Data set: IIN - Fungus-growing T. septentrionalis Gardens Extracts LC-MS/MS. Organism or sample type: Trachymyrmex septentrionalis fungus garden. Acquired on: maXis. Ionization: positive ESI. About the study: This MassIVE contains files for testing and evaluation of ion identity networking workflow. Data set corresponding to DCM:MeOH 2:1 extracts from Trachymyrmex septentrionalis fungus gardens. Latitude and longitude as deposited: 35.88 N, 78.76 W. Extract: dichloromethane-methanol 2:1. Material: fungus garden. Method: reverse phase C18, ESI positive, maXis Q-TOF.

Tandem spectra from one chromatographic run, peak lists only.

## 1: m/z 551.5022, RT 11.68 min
mz & height \\
95.0885 & 21 \\
193.1176 & 18 \\
200.9748 & 19 \\
320.0914 & 18 \\
378.9679 & 16 \\
384.0030 & 17 \\
395.2560 & 19 \\
507.2583 & 18 \\
549.5062 & 20 \\
551.5037 & 100 \\

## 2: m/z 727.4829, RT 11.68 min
mz & height \\
109.1036 & 8 \\
195.0025 & 19 \\
198.9747 & 24 \\
361.1462 & 7 \\
443.3614 & 6 \\
537.4906 & 8 \\
725.1712 & 11 \\
725.4255 & 13 \\
725.4931 & 14 \\
727.4849 & 100 \\

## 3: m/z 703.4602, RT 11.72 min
mz & height \\
195.0066 & 100 \\
208.1773 & 16 \\
454.2366 & 14 \\
509.4651 & 24 \\
510.4595 & 28 \\
633.1099 & 13 \\
681.1428 & 12 \\
701.2753 & 13 \\
701.5513 & 20 \\
703.4642 & 17 \\

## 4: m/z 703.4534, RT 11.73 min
mz & height \\
137.1288 & 31 \\
167.9922 & 15 \\
195.0012 & 100 \\
390.0522 & 15 \\
448.2290 & 25 \\
453.2143 & 35 \\
509.4693 & 26 \\
531.4322 & 19 \\
700.5262 & 16 \\
701.5779 & 21 \\

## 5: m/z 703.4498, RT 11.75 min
mz & height \\
127.1524 & 17 \\
195.0043 & 100 \\
196.0056 & 38 \\
308.2977 & 21 \\
327.0781 & 18 \\
431.2235 & 16 \\
509.4576 & 49 \\
531.4608 & 18 \\
579.3571 & 19 \\
580.3671 & 16 \\

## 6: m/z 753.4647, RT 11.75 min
mz & height \\
117.0738 & 12 \\
199.9781 & 13 \\
453.2185 & 22 \\
706.5101 & 14 \\
709.3881 & 15 \\
713.4664 & 82 \\
714.4686 & 62 \\
715.4554 & 14 \\
751.4613 & 19 \\
753.4672 & 100 \\

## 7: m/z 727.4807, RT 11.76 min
mz & height \\
168.0025 & 3 \\
195.0015 & 14 \\
198.9765 & 7 \\
537.4754 & 4 \\
685.4548 & 5 \\
725.1898 & 3 \\
725.4789 & 7 \\
725.6177 & 3 \\
725.8478 & 4 \\
727.4799 & 100 \\

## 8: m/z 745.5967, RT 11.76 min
mz & height \\
99.0836 & 7 \\
131.0875 & 8 \\
195.0023 & 36 \\
196.0055 & 12 \\
429.2450 & 11 \\
447.2474 & 7 \\
681.4996 & 10 \\
741.1840 & 7 \\
743.6448 & 7 \\
745.5991 & 100 \\

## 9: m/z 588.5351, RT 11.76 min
mz & height \\
201.1650 & 27 \\
236.1991 & 25 \\
251.1866 & 29 \\
332.2975 & 100 \\
333.2956 & 37 \\
387.0613 & 26 \\
485.9668 & 31 \\
544.3290 & 32 \\
545.4834 & 68 \\
550.5306 & 35 \\

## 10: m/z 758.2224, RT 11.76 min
mz & height \\
239.0954 & 46 \\
281.0500 & 90 \\
283.0584 & 34 \\
341.0137 & 35 \\
355.0685 & 36 \\
415.0371 & 100 \\
429.0829 & 52 \\
503.1201 & 37 \\
714.4716 & 43 \\
756.5080 & 46 \\

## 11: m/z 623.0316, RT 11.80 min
mz & height \\
393.9779 & 22 \\
475.9871 & 20 \\
477.9937 & 31 \\
540.0070 & 61 \\
541.0063 & 13 \\
558.0235 & 26 \\
579.4553 & 13 \\
581.4634 & 13 \\
619.4783 & 15 \\
623.0363 & 100 \\

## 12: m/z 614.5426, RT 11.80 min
mz & height \\
166.1455 & 18 \\
310.3110 & 80 \\
311.3121 & 21 \\
327.2152 & 19 \\
329.2439 & 25 \\
331.2849 & 16 \\
332.2907 & 100 \\
336.3296 & 16 \\
612.5552 & 18 \\
614.5487 & 68 \\
